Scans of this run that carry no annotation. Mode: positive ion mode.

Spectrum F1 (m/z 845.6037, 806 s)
ProductMz: 277.1508, 323.1192, 449.2191, 519.3420, 565.2399, 604.4506, 731.4792, 733.4839, 734.5062, 762.6007, 783.5879, 842.6530, 843.6136, 845.6152
relative abundance: 14, 12, 10, 11, 11, 24, 11, 26, 13, 10, 14, 26, 86, 100

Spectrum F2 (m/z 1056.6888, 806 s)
ProductMz: 352.1820, 380.1865, 398.1979, 399.1935, 407.8962, 416.2144, 426.1939, 444.2013, 462.2037, 996.6911, 997.6791, 998.6882, 1053.7963, 1054.7803
relative abundance: 60, 35, 50, 35, 43, 55, 44, 77, 40, 100, 41, 32, 35, 67

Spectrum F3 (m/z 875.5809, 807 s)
ProductMz: 231.1005, 259.0974, 305.1010, 323.1120, 324.1134, 334.1634, 420.1998, 703.4473, 763.4640, 812.5989, 815.5638, 872.6234, 873.6245, 875.5842
relative abundance: 12, 17, 24, 31, 9, 7, 12, 14, 7, 17, 20, 60, 42, 100

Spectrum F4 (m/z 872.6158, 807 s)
ProductMz: 277.1073, 305.0996, 323.1128, 362.1620, 420.2025, 532.3310, 703.4451, 760.4973, 761.5117, 812.5952, 815.5642, 816.5643, 870.6085, 872.6221
relative abundance: 7, 22, 38, 11, 6, 7, 8, 6, 8, 9, 15, 10, 16, 100

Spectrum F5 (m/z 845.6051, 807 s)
ProductMz: 279.0898, 389.2734, 492.2367, 503.2421, 560.3369, 565.2404, 731.4807, 731.5153, 733.4952, 734.4981, 783.5859, 842.6475, 843.6086, 845.6105
relative abundance: 22, 8, 8, 9, 7, 10, 9, 6, 11, 8, 15, 30, 73, 100

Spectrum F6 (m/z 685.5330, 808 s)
ProductMz: 123.0952, 152.0520, 157.1184, 246.9597, 374.2181, 390.2486, 404.2165, 681.5913, 682.4232, 683.4227, 683.4762, 683.5491, 683.5942, 685.5364
relative abundance: 10, 6, 6, 7, 6, 11, 6, 6, 10, 12, 6, 8, 10, 100

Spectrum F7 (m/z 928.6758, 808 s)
ProductMz: 503.2437, 521.2534, 565.2450, 566.2806, 593.2758, 594.2795, 606.2446, 607.2545, 608.2565, 653.2978, 654.2997, 799.5510, 885.5497, 886.5521
relative abundance: 38, 39, 100, 33, 90, 41, 29, 68, 29, 82, 32, 25, 41, 24

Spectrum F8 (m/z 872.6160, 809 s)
ProductMz: 259.0967, 277.1067, 287.0899, 305.1023, 323.1124, 324.1159, 362.1565, 703.4370, 812.5997, 813.5966, 815.5639, 816.5672, 870.6098, 872.6205
relative abundance: 16, 11, 11, 40, 43, 12, 21, 13, 21, 12, 27, 15, 24, 100

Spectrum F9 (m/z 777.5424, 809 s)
ProductMz: 221.0812, 265.0694, 267.0847, 268.0862, 335.2237, 491.2671, 497.3019, 511.3369, 551.2849, 663.4034, 665.4282, 717.5233, 775.5316, 777.5455
relative abundance: 10, 12, 23, 9, 10, 9, 10, 11, 8, 15, 9, 9, 81, 100

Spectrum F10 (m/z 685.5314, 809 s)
ProductMz: 137.0046, 147.1130, 208.0754, 241.1657, 372.2010, 390.2442, 391.2537, 404.2280, 650.4527, 683.4429, 683.5009, 683.5607, 683.6094, 685.5367
relative abundance: 7, 8, 7, 8, 15, 10, 10, 13, 6, 6, 8, 9, 6, 100

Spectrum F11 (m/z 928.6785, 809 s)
ProductMz: 503.2428, 521.2538, 565.2455, 566.2797, 593.2758, 594.2799, 606.2473, 607.2546, 608.2587, 653.2958, 654.2999, 799.5477, 885.5499, 886.5560
relative abundance: 41, 32, 100, 45, 91, 38, 33, 78, 22, 75, 34, 25, 38, 21

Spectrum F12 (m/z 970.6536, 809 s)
ProductMz: 146.1192, 400.1736, 401.1891, 405.2432, 418.1767, 574.2560, 629.2410, 644.2330, 861.5439, 910.6504, 967.5719, 967.6245, 968.6191, 970.6596
relative abundance: 8, 8, 6, 5, 14, 5, 7, 7, 6, 12, 11, 5, 8, 100

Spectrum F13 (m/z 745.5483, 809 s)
ProductMz: 311.2649, 380.3047, 493.2545, 494.2708, 511.2679, 512.2791, 521.3007, 633.4330, 709.3863, 741.5453, 742.5132, 743.5235, 743.6310, 745.5574
relative abundance: 10, 11, 11, 10, 78, 14, 22, 21, 10, 14, 19, 14, 20, 100

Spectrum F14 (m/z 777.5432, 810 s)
ProductMz: 221.0782, 249.0753, 265.0734, 267.0883, 313.2741, 497.3122, 498.3141, 521.3093, 522.3171, 663.4114, 664.4078, 665.4324, 775.5358, 777.5505
relative abundance: 7, 6, 4, 17, 4, 21, 4, 11, 6, 9, 6, 4, 33, 100

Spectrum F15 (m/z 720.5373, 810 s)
ProductMz: 239.0551, 278.1421, 324.1437, 392.2742, 436.2721, 454.2836, 496.2928, 497.2932, 549.4051, 566.4115, 608.4167, 609.4216, 678.5309, 720.5438
relative abundance: 9, 11, 21, 10, 8, 6, 26, 15, 7, 6, 38, 7, 6, 100

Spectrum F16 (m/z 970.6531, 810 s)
ProductMz: 146.1204, 326.1730, 327.1794, 354.1875, 372.1731, 400.1813, 418.1870, 419.1964, 910.6375, 911.6407, 912.6587, 967.6407, 968.7029, 970.6648
relative abundance: 5, 5, 5, 6, 8, 6, 22, 7, 12, 6, 6, 6, 6, 100

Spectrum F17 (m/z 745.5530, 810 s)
ProductMz: 423.3387, 493.2628, 494.2663, 511.2705, 512.2773, 522.3196, 586.1664, 633.4357, 634.4399, 742.5211, 743.5353, 743.5490, 743.6161, 745.5616
relative abundance: 6, 8, 6, 100, 27, 8, 6, 17, 17, 9, 6, 9, 17, 89

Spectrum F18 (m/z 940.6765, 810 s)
ProductMz: 123.0912, 166.0744, 328.1516, 346.1636, 374.1582, 777.5428, 828.5397, 828.5854, 829.5853, 880.6439, 937.5785, 938.5629, 938.6503, 940.6826
relative abundance: 8, 7, 9, 8, 10, 10, 8, 7, 9, 8, 6, 10, 7, 100

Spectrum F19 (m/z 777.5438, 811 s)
ProductMz: 239.2366, 265.0750, 267.0886, 268.0923, 313.2717, 337.2807, 497.3081, 498.3103, 499.3207, 521.3079, 522.3120, 663.4125, 775.5336, 777.5519
relative abundance: 3, 3, 5, 3, 4, 4, 22, 8, 4, 11, 5, 3, 20, 100

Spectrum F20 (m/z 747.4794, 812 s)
ProductMz: 380.3170, 493.2617, 511.2706, 512.2767, 513.2784, 521.3098, 633.4355, 634.4339, 709.3753, 743.5804, 744.5691, 744.6883, 745.5604, 747.4897
relative abundance: 10, 19, 99, 37, 10, 14, 20, 9, 12, 12, 13, 10, 100, 81

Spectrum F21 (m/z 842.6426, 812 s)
ProductMz: 235.0951, 279.0850, 280.0902, 297.0961, 503.2371, 565.2444, 621.3582, 673.4664, 733.4858, 777.5490, 778.5446, 783.5726, 785.5867, 842.6471
relative abundance: 31, 78, 32, 51, 35, 26, 26, 32, 62, 63, 34, 29, 84, 100

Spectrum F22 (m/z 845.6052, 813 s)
ProductMz: 235.0984, 279.0865, 297.0952, 503.2414, 561.3458, 673.4669, 674.4637, 733.4886, 734.4969, 785.5891, 786.5950, 842.6489, 843.6465, 845.6100
relative abundance: 7, 18, 7, 4, 4, 10, 4, 10, 4, 8, 5, 13, 9, 100

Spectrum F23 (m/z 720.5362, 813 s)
ProductMz: 234.1496, 262.1494, 278.1400, 324.1441, 436.2723, 437.2786, 450.2845, 452.3036, 454.2794, 496.2929, 548.3920, 608.4164, 609.4175, 720.5408
relative abundance: 7, 7, 8, 16, 6, 5, 6, 6, 6, 24, 7, 23, 10, 100

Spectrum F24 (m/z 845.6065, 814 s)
ProductMz: 207.1015, 235.0960, 279.0870, 297.0964, 561.3379, 673.4650, 674.4719, 733.4824, 734.4909, 785.5912, 786.5969, 842.6512, 843.6546, 845.6142
relative abundance: 6, 6, 25, 8, 7, 7, 4, 10, 4, 12, 7, 11, 8, 100

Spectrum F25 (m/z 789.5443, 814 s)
ProductMz: 205.0861, 207.1034, 349.1827, 393.1540, 548.3944, 549.3876, 618.4039, 677.4214, 678.4451, 679.4601, 730.5050, 786.5913, 787.5850, 789.5524
relative abundance: 5, 6, 6, 5, 6, 6, 5, 13, 10, 7, 6, 17, 23, 100

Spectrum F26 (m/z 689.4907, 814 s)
ProductMz: 353.1256, 447.2383, 465.2471, 465.3164, 522.3093, 577.3755, 578.3676, 579.3813, 685.5321, 686.5333, 686.6287, 687.5174, 687.6107, 689.4998
relative abundance: 4, 3, 6, 4, 3, 22, 6, 5, 3, 11, 4, 13, 4, 100

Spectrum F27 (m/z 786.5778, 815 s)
ProductMz: 235.1000, 279.0868, 361.2317, 505.2763, 565.2960, 617.4055, 674.4609, 675.4749, 677.4227, 678.4372, 729.5263, 784.4826, 784.5736, 786.5856
relative abundance: 18, 35, 13, 20, 21, 16, 26, 13, 37, 23, 16, 17, 31, 100

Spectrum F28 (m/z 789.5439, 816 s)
ProductMz: 235.0970, 279.0906, 297.0927, 505.2795, 565.3043, 617.4047, 674.4542, 677.4290, 678.4352, 679.4493, 729.5286, 786.5858, 787.5911, 789.5481
relative abundance: 4, 7, 3, 4, 4, 6, 5, 15, 6, 3, 4, 14, 11, 100

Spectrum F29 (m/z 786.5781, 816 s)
ProductMz: 217.0835, 235.0941, 279.0855, 280.0905, 505.2770, 565.2980, 617.3979, 674.4630, 677.4253, 678.4426, 729.5264, 730.5206, 784.5699, 786.5820
relative abundance: 15, 12, 36, 11, 14, 17, 17, 15, 29, 16, 17, 14, 20, 100

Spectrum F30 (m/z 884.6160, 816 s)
ProductMz: 374.1564, 549.2442, 590.2507, 591.2618, 593.2773, 608.2621, 609.2677, 610.2698, 772.4871, 824.5978, 880.5985, 881.5983, 881.6943, 884.6215
relative abundance: 21, 15, 15, 68, 16, 23, 36, 21, 14, 16, 14, 15, 16, 100

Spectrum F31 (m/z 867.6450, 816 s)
ProductMz: 244.1714, 305.0963, 346.1948, 360.1415, 362.1609, 487.3648, 760.4929, 812.6041, 813.6218, 864.5496, 864.6597, 865.5761, 865.6283, 867.6429
relative abundance: 45, 62, 46, 39, 75, 36, 81, 37, 38, 54, 37, 100, 41, 80

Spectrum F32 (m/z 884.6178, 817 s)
ProductMz: 122.0947, 328.1570, 374.1635, 392.1711, 531.2389, 549.2417, 559.2404, 591.2567, 592.2641, 609.2709, 610.2758, 824.5956, 882.6431, 884.6228
relative abundance: 10, 10, 17, 10, 20, 9, 10, 56, 16, 27, 14, 11, 8, 100

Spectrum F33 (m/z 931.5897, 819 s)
ProductMz: 503.2436, 521.2559, 565.2466, 566.2517, 593.2767, 594.2805, 606.2472, 607.2560, 608.2566, 653.2950, 654.3019, 885.5488, 886.5560, 931.5946
relative abundance: 17, 10, 36, 14, 33, 14, 8, 25, 9, 28, 13, 12, 11, 100

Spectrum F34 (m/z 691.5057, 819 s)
ProductMz: 207.0987, 465.2440, 466.2616, 467.2596, 577.3645, 578.3665, 579.3887, 580.3871, 581.3994, 688.5306, 688.7854, 689.4935, 689.6640, 691.5123
relative abundance: 3, 4, 3, 8, 7, 3, 13, 8, 2, 4, 2, 31, 2, 100

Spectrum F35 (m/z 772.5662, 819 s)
ProductMz: 189.0905, 194.1274, 222.1643, 335.2177, 349.1369, 353.1661, 354.1517, 391.2832, 511.2747, 519.3661, 520.3653, 596.4244, 769.5915, 772.5712
relative abundance: 12, 9, 10, 33, 11, 9, 10, 36, 15, 12, 8, 11, 10, 100

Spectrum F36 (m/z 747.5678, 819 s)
ProductMz: 250.1496, 278.1392, 297.1222, 380.2895, 411.1830, 523.3212, 557.3675, 633.4343, 635.4500, 709.3835, 711.3628, 743.6247, 745.5601, 747.5753
relative abundance: 6, 7, 6, 6, 7, 10, 8, 10, 14, 6, 6, 8, 27, 100

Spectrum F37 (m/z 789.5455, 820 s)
ProductMz: 207.1011, 235.0957, 279.0869, 280.0889, 297.0976, 505.2758, 617.4018, 677.4229, 678.4277, 729.5262, 730.5309, 786.5847, 787.5897, 789.5491
relative abundance: 5, 5, 30, 5, 10, 4, 9, 8, 4, 15, 7, 9, 7, 100

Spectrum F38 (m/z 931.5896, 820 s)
ProductMz: 503.2427, 521.2555, 565.2437, 566.2447, 566.2861, 593.2746, 594.2783, 607.2544, 608.2564, 653.2973, 654.2991, 799.5480, 885.5514, 931.5953
relative abundance: 14, 11, 40, 16, 16, 45, 13, 24, 15, 37, 14, 9, 11, 100

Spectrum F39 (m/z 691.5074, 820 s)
ProductMz: 133.1033, 224.0699, 353.1284, 355.1327, 465.2400, 467.2611, 468.2636, 577.3755, 579.3861, 580.3898, 581.3898, 688.6047, 689.4941, 691.5099
relative abundance: 1, 1, 3, 1, 3, 4, 2, 4, 11, 6, 2, 2, 21, 100

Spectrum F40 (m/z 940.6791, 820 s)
ProductMz: 122.0949, 217.1023, 328.1543, 337.1312, 374.1592, 375.1591, 392.1728, 711.4591, 768.5300, 828.5460, 829.5630, 881.6515, 882.6803, 940.6825
relative abundance: 9, 8, 8, 8, 33, 11, 14, 7, 12, 13, 8, 12, 10, 100

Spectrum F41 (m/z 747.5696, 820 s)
ProductMz: 276.1232, 323.2972, 419.2742, 469.3114, 521.2966, 523.3267, 633.4427, 634.4205, 635.4530, 636.4496, 709.3794, 710.3694, 745.5546, 747.5723
relative abundance: 5, 8, 7, 5, 5, 7, 6, 6, 19, 9, 8, 7, 21, 100

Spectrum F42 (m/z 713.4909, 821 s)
ProductMz: 372.2031, 438.1770, 454.2148, 541.4173, 542.4451, 627.4523, 628.4734, 709.5719, 709.6530, 710.6837, 711.4219, 711.4883, 711.6252, 713.4961
relative abundance: 8, 6, 7, 8, 5, 20, 10, 6, 4, 10, 9, 6, 8, 100

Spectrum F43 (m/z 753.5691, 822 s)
ProductMz: 431.2448, 469.3141, 470.3167, 515.3815, 645.4413, 646.4523, 709.3879, 710.3790, 711.3892, 749.5825, 750.5873, 751.4760, 751.5663, 753.5718
relative abundance: 11, 11, 5, 8, 10, 5, 8, 5, 6, 12, 10, 6, 100, 22

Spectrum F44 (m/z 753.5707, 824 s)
ProductMz: 431.2540, 432.2386, 469.3093, 471.3239, 515.3790, 645.4399, 709.3807, 711.3867, 749.5814, 750.5523, 751.4699, 751.5682, 751.6623, 753.5673
relative abundance: 9, 10, 9, 11, 15, 12, 8, 10, 6, 7, 7, 100, 10, 28

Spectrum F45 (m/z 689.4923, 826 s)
ProductMz: 391.1762, 404.2398, 410.1865, 448.2420, 465.2483, 466.2505, 525.2992, 577.3748, 578.3702, 579.3840, 580.3902, 687.4945, 687.5506, 689.4960
relative abundance: 3, 3, 4, 3, 14, 5, 3, 37, 17, 14, 4, 3, 3, 100

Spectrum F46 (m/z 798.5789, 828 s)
ProductMz: 279.0874, 280.6978, 360.2491, 437.2878, 515.2365, 533.2537, 534.2549, 574.3374, 635.3416, 686.4536, 687.4492, 795.5936, 796.6004, 798.5866
relative abundance: 6, 6, 6, 6, 6, 14, 6, 7, 9, 23, 8, 19, 18, 100

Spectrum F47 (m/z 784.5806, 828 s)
ProductMz: 205.0859, 233.0815, 235.0948, 251.0915, 261.0759, 279.0862, 297.0962, 298.1009, 505.2832, 595.4194, 617.3979, 677.4204, 729.5281, 781.5312
relative abundance: 10, 31, 9, 14, 13, 100, 30, 6, 6, 5, 12, 6, 17, 8

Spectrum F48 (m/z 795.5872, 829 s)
ProductMz: 251.0922, 279.0862, 487.2437, 515.2435, 533.2458, 680.4553, 686.4567, 687.4662, 731.5168, 791.5518, 792.5698, 793.4608, 793.5695, 795.5937
relative abundance: 21, 20, 17, 31, 24, 18, 55, 34, 17, 100, 74, 32, 35, 50

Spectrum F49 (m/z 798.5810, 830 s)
ProductMz: 393.2447, 444.2138, 515.2546, 516.2607, 574.3326, 575.3486, 686.4597, 687.4640, 688.4630, 743.5423, 795.5999, 795.6797, 796.6030, 798.5872
relative abundance: 3, 3, 3, 5, 11, 3, 21, 10, 3, 4, 4, 3, 5, 100

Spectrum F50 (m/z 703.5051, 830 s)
ProductMz: 169.0972, 280.1971, 349.1391, 390.2591, 420.2119, 426.7796, 479.2667, 520.3624, 591.3874, 593.4048, 699.6138, 701.4977, 701.6270, 703.5141
relative abundance: 5, 4, 5, 7, 6, 5, 12, 5, 32, 6, 7, 8, 5, 100

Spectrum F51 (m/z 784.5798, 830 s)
ProductMz: 187.0780, 189.0949, 205.0837, 233.0816, 251.0930, 261.0799, 279.0876, 280.0903, 297.0980, 353.1573, 595.4263, 677.4244, 729.5300, 784.5792
relative abundance: 12, 14, 12, 25, 25, 16, 100, 13, 39, 11, 13, 19, 26, 12

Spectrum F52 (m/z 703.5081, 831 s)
ProductMz: 367.1356, 369.1503, 461.2513, 479.2617, 480.2699, 591.3868, 592.3934, 593.3898, 594.3891, 699.6049, 700.5656, 701.4341, 701.5419, 703.5134
relative abundance: 2, 1, 3, 12, 2, 29, 6, 3, 1, 1, 2, 1, 1, 100

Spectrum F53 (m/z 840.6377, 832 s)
ProductMz: 233.0831, 251.0896, 261.0782, 269.0986, 279.0879, 297.0981, 503.2516, 565.2461, 673.4652, 733.4936, 785.5997, 838.5302, 838.5450, 840.6332
relative abundance: 40, 30, 18, 12, 100, 56, 14, 33, 25, 12, 27, 13, 16, 28

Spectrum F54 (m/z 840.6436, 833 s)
ProductMz: 233.0804, 251.0878, 261.0755, 279.0861, 280.0865, 297.0981, 409.2157, 565.2441, 673.4609, 728.4154, 763.5955, 785.5928, 786.5920, 838.5219
relative abundance: 31, 14, 31, 100, 11, 84, 13, 13, 25, 11, 13, 23, 11, 25

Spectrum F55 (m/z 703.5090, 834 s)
ProductMz: 367.1383, 461.2507, 479.2652, 480.2660, 517.3091, 535.3219, 591.3885, 592.3912, 593.3923, 647.4449, 703.5142
relative abundance: 1, 1, 8, 3, 1, 1, 23, 8, 2, 1, 100

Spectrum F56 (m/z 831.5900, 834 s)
ProductMz: 145.1060, 146.1150, 147.0917, 481.2428, 487.8174, 607.3497, 719.4601, 727.5409, 789.6235, 791.4767, 828.5876, 829.6599, 831.5972
relative abundance: 7, 39, 10, 6, 7, 7, 12, 5, 5, 5, 10, 18, 100

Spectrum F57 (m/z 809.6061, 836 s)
ProductMz: 128.1044, 130.1597, 181.0476, 263.0888, 325.0936, 527.3688, 679.4593, 703.5200, 805.5645, 805.6470, 806.5717, 806.6331, 807.5410, 809.6132
relative abundance: 15, 16, 9, 10, 7, 7, 7, 12, 6, 8, 10, 7, 16, 100

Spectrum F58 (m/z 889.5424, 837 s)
ProductMz: 311.2380, 533.2198, 534.2237, 551.2249, 593.2363, 594.2430, 609.2762, 611.2573, 612.2537, 872.5414, 886.6058, 886.6520, 887.6575, 889.5499
relative abundance: 10, 56, 18, 11, 100, 40, 18, 34, 19, 12, 13, 20, 16, 82

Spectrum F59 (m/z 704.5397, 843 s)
ProductMz: 190.1226, 245.1182, 276.1584, 286.1426, 287.1519, 304.1553, 322.1645, 350.1604, 434.2938, 495.2665, 591.3915, 701.5367, 702.5421, 704.5446
relative abundance: 22, 15, 20, 33, 7, 28, 34, 16, 14, 8, 12, 11, 8, 100

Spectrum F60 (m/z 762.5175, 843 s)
ProductMz: 100.0740, 102.1289, 297.0949, 495.2646, 497.2883, 551.3311, 552.3293, 553.3242, 607.3866, 663.4547, 664.4618, 665.4540, 725.3737, 759.5892
relative abundance: 12, 18, 21, 38, 12, 37, 24, 14, 11, 100, 43, 19, 17, 13

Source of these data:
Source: Cyanobacteria
MS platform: maXis
Preparation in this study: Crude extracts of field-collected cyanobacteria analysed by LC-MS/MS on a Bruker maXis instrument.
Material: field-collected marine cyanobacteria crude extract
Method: maXis LC-MS/MS
Dataset: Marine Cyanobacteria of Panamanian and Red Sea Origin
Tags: cyanobacteria
